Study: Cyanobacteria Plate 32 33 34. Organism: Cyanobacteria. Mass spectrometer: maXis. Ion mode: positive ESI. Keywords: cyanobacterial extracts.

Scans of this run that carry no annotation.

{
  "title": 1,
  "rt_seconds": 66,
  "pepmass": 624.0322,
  "mz_array": [289.9446, 292.9251, 351.9608, 393.9662, 395.9640, 413.9759, 455.9852, 475.9942, 477.9875, 540.0069, 558.0155, 622.0283, 622.1300, 624.0272],
  "intensity_array": [3, 3, 4, 6, 4, 3, 7, 4, 7, 13, 7, 100, 3, 4]
}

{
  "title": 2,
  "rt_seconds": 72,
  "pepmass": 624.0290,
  "mz_array": [212.9221, 245.9381, 274.9339, 331.9555, 393.9730, 413.9798, 455.9888, 475.9916, 477.9937, 540.0075, 541.0073, 558.0247, 622.0276, 624.0224],
  "intensity_array": [2, 3, 3, 5, 5, 4, 5, 5, 4, 14, 2, 4, 100, 3]
}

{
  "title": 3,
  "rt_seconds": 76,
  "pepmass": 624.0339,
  "mz_array": [287.9476, 331.9527, 373.9683, 393.9734, 395.9619, 413.9783, 455.9906, 475.9923, 477.9887, 540.0070, 541.0109, 558.0210, 622.0289, 624.0312],
  "intensity_array": [3, 4, 2, 6, 3, 3, 3, 5, 3, 12, 3, 5, 100, 3]
}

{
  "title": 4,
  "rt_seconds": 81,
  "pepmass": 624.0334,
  "mz_array": [289.9440, 331.9550, 351.9602, 371.9659, 393.9699, 395.9668, 413.9774, 415.9692, 455.9857, 475.9908, 477.9888, 540.0044, 558.0156, 622.0283],
  "intensity_array": [3, 5, 4, 3, 5, 4, 5, 3, 5, 5, 5, 14, 3, 100]
}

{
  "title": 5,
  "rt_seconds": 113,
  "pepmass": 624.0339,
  "mz_array": [331.9542, 351.9604, 391.9715, 393.9679, 413.9787, 455.9875, 475.9930, 477.9843, 540.0063, 541.0089, 558.0204, 622.0283, 622.1143, 624.0387],
  "intensity_array": [7, 3, 5, 7, 4, 4, 6, 7, 16, 4, 5, 100, 5, 6]
}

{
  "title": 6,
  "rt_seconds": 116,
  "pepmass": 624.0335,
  "mz_array": [181.9551, 289.9469, 331.9530, 393.9715, 413.9775, 415.9683, 455.9829, 457.9827, 475.9925, 477.9898, 540.0048, 558.0140, 622.0291, 624.0353],
  "intensity_array": [3, 5, 4, 5, 4, 3, 7, 4, 6, 5, 14, 6, 100, 5]
}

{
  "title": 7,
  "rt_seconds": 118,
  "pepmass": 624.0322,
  "mz_array": [245.9346, 287.9467, 289.9373, 310.9334, 331.9554, 393.9739, 413.9786, 415.9778, 455.9874, 477.9911, 540.0040, 558.0160, 622.0278, 622.1022],
  "intensity_array": [3, 4, 3, 4, 5, 4, 4, 4, 4, 5, 12, 3, 100, 8]
}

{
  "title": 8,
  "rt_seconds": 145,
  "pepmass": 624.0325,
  "mz_array": [250.9101, 289.9425, 290.9279, 331.9554, 333.9502, 351.9582, 393.9699, 413.9753, 455.9858, 475.9955, 477.9873, 478.9942, 540.0057, 622.0300],
  "intensity_array": [3, 4, 3, 5, 4, 7, 4, 4, 5, 6, 13, 5, 18, 100]
}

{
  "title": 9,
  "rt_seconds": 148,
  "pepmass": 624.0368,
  "mz_array": [269.9323, 289.9444, 290.9285, 351.9552, 393.9684, 413.9732, 415.9713, 455.9894, 475.9933, 477.9865, 540.0055, 558.0145, 622.0290, 624.0320],
  "intensity_array": [6, 4, 7, 5, 12, 6, 7, 6, 7, 10, 19, 10, 100, 5]
}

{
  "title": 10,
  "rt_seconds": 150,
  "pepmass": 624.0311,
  "mz_array": [309.9481, 331.9553, 333.9451, 351.9619, 354.9314, 393.9710, 413.9779, 455.9872, 475.9954, 477.9895, 540.0082, 558.0184, 622.0289, 622.1281],
  "intensity_array": [3, 5, 3, 3, 3, 7, 5, 5, 5, 6, 11, 5, 100, 4]
}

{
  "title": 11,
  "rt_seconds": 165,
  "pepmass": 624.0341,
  "mz_array": [267.9373, 289.9438, 333.9500, 351.9589, 393.9701, 413.9767, 415.9769, 475.9919, 477.9822, 540.0068, 558.0172, 622.0295, 622.0958, 624.0272],
  "intensity_array": [4, 3, 4, 4, 9, 8, 4, 8, 5, 13, 8, 100, 4, 5]
}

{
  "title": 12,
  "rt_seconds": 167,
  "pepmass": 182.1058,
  "mz_array": [101.0954, 123.0796, 163.1323, 182.1039],
  "intensity_array": [19, 33, 100, 28]
}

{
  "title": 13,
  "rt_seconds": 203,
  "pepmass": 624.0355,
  "mz_array": [331.9580, 351.9590, 393.9699, 395.9720, 413.9754, 415.9705, 416.9604, 455.9911, 475.9928, 477.9858, 540.0099, 541.0004, 558.0117, 622.0290],
  "intensity_array": [4, 3, 10, 3, 4, 6, 3, 5, 5, 14, 10, 3, 4, 100]
}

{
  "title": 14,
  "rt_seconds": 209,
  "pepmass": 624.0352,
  "mz_array": [291.9440, 311.9442, 351.9674, 393.9702, 395.9724, 413.9857, 415.9704, 455.9862, 475.9930, 477.9872, 540.0053, 541.0113, 558.0132, 622.0286],
  "intensity_array": [4, 6, 5, 6, 3, 5, 4, 6, 7, 7, 16, 4, 5, 100]
}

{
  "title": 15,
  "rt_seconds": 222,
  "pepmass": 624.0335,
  "mz_array": [247.9332, 269.9425, 331.9497, 333.9496, 351.9591, 393.9781, 413.9766, 455.9810, 475.9876, 477.9884, 540.0017, 541.0060, 558.0113, 622.0289],
  "intensity_array": [4, 4, 6, 3, 3, 6, 3, 3, 4, 10, 13, 3, 5, 100]
}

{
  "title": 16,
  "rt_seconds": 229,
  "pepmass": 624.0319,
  "mz_array": [269.9962, 311.9448, 351.9553, 373.9638, 393.9721, 411.9767, 413.9707, 455.9828, 475.9897, 477.9882, 540.0047, 558.0215, 622.0283, 624.0326],
  "intensity_array": [3, 3, 6, 7, 5, 3, 4, 10, 11, 11, 17, 5, 100, 5]
}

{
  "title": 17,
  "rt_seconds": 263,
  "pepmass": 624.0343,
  "mz_array": [208.9632, 291.9334, 331.9561, 393.9662, 413.9753, 415.9721, 455.9875, 475.9903, 477.9909, 494.0009, 540.0085, 558.0153, 622.0286, 622.1046],
  "intensity_array": [4, 7, 10, 9, 6, 4, 6, 4, 6, 3, 11, 6, 100, 5]
}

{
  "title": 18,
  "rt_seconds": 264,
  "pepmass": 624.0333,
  "mz_array": [190.9753, 291.9338, 331.9531, 349.9683, 373.9635, 393.9680, 416.9660, 455.9886, 475.9976, 477.9903, 540.0058, 558.0136, 622.0292, 624.0372],
  "intensity_array": [4, 4, 4, 5, 3, 7, 4, 7, 5, 4, 11, 7, 100, 3]
}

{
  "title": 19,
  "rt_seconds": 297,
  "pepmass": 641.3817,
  "mz_array": [195.0983, 206.1270, 207.0992, 208.1020, 247.1293, 286.1537, 287.1612, 315.1926, 316.1987, 333.2039, 334.2067, 335.2054],
  "intensity_array": [2, 5, 29, 4, 3, 2, 19, 16, 4, 100, 15, 2]
}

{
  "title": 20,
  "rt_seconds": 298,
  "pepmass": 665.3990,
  "mz_array": [159.0400, 217.0792, 229.0805, 257.1111, 269.1121, 309.1423, 333.2059, 337.1728, 338.1757, 355.1383, 355.1848, 356.1883, 356.2400, 359.2102],
  "intensity_array": [7, 8, 53, 7, 6, 13, 6, 37, 10, 5, 100, 25, 5, 7]
}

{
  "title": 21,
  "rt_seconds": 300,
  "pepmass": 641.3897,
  "mz_array": [133.0644, 206.1262, 207.0990, 223.1326, 235.1298, 247.1301, 287.1605, 315.1923, 316.1951, 331.1837, 333.2039, 333.2589, 334.2085, 335.2086],
  "intensity_array": [4, 10, 37, 5, 7, 6, 12, 17, 4, 4, 100, 3, 16, 3]
}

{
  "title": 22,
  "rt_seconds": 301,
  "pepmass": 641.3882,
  "mz_array": [133.0601, 206.1286, 207.0974, 246.1609, 247.1315, 248.1324, 254.0979, 287.1595, 315.1900, 328.2297, 333.2034, 334.2087, 349.1810, 367.1724],
  "intensity_array": [9, 11, 26, 4, 35, 9, 4, 15, 25, 5, 100, 15, 5, 6]
}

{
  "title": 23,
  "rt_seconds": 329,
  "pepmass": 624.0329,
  "mz_array": [331.9471, 455.9897, 477.9883, 540.0049, 558.0162, 622.0291, 624.0284],
  "intensity_array": [2, 4, 4, 12, 4, 100, 4]
}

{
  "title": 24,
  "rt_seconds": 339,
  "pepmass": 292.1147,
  "mz_array": [109.0663, 123.1180, 133.1003, 135.0825, 147.1154, 275.1975, 276.2033, 277.2142],
  "intensity_array": [26, 30, 42, 42, 26, 100, 23, 61]
}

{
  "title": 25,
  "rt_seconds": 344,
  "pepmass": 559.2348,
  "mz_array": [291.1120, 292.1152, 293.1096, 294.1126],
  "intensity_array": [100, 18, 29, 3]
}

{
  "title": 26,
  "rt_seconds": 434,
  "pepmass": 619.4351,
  "mz_array": [123.9960, 311.9494, 331.9493, 333.9478, 393.9732, 411.9731, 413.9728, 416.9578, 455.9803, 476.0011, 477.9883, 540.0061, 558.0126, 619.4332],
  "intensity_array": [39, 34, 62, 39, 78, 44, 50, 37, 34, 73, 39, 100, 39, 56]
}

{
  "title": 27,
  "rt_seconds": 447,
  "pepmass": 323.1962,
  "mz_array": [151.1552, 264.1152, 321.2395, 323.1954],
  "intensity_array": [6, 5, 31, 100]
}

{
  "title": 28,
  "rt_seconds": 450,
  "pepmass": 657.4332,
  "mz_array": [247.1236, 313.1707, 315.1938, 317.1755, 323.1944, 333.2037, 334.1595, 334.2125, 335.1855, 347.2149, 348.2246, 559.3570, 625.4147, 657.4325],
  "intensity_array": [4, 6, 6, 10, 4, 10, 4, 6, 6, 12, 6, 17, 4, 100]
}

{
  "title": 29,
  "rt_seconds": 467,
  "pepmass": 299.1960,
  "mz_array": [154.1348, 164.1509, 171.1390, 186.1568, 219.2121, 220.2157, 238.2260, 239.2306, 245.2217, 253.2494, 255.2337, 256.2508, 275.2505, 299.1951],
  "intensity_array": [5, 8, 3, 7, 9, 10, 13, 3, 3, 4, 6, 3, 4, 100]
}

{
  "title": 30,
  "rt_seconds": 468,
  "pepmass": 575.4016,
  "mz_array": [163.1078, 299.1956, 300.1968, 301.2016, 323.1956, 324.2000, 324.2695, 325.2477, 575.4003],
  "intensity_array": [5, 38, 7, 4, 100, 18, 5, 5, 23]
}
